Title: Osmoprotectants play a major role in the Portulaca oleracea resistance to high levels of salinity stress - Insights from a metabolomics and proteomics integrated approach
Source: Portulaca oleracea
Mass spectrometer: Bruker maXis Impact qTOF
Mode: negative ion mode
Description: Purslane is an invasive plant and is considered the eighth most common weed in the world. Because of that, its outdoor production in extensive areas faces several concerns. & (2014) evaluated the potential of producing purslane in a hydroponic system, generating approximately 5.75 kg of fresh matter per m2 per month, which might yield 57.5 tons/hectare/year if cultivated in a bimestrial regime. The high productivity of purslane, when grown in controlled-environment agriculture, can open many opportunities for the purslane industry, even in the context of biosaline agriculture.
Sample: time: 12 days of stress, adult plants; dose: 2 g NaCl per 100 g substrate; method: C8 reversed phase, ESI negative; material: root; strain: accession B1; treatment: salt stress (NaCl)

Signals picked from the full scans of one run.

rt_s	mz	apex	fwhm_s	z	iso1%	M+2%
287	113.0	6.3e2	17	-	-	-
320	113.0	8.2e2	59	-	-	-
355	164.1	7.0e2	4	-	-	-
365	113.0	7.2e2	15	-	-	-
378	314.1	1.3e3	8	-	-	-
380	425.0	1.3e3	3	-	-	-
383	197.0	1.6e3	4	-	-	-
387	439.1	8.6e2	3	-	-	-
389	153.1	1.9e3	4	-	-	-
392	383.1	1.4e3	5	-	-	-
392	351.1	1.6e3	3	-	-	-
392	209.0	6.1e2	4	-	-	-
392	315.1	2.5e4	4	1	12	3
402	113.0	8.0e2	19	-	-	-
403	153.1	2.0e3	4	-	-	-
403	298.1	2.5e3	4	-	-	-
403	165.0	6.4e2	5	-	-	-
406	209.0	6.4e2	3	-	-	-
408	113.0	8.2e2	13	-	-	-
409	409.2	1.5e3	3	-	-	-
413	313.1	1.0e3	4	-	-	-
413	153.1	1.3e3	5	-	-	-
416	204.1	8.0e2	3	-	-	-
417	203.1	5.0e3	4	-	-	-
422	284.1	1.2e4	4	1	15	-
422	409.1	9.4e2	3	-	-	-
423	341.1	8.6e2	3	-	-	-
424	270.1	1.4e3	4	-	-	-
434	312.1	7.8e2	4	-	-	-
442	357.1	1.0e3	4	-	-	-
446	407.1	1.2e3	5	-	-	-
450	407.1	1.1e3	3	-	-	-
450	113.0	8.1e2	35	-	-	-
453	207.1	1.9e4	3	1	10	4
453	348.1	1.2e4	3	1	16	5
454	416.1	1.5e3	5	-	-	-
454	697.2	7.5e2	2	-	-	-
454	304.1	4.4e3	4	1	23	-
457	149.0	1.1e3	4	-	-	-
467	121.0	1.2e3	16	-	-	-
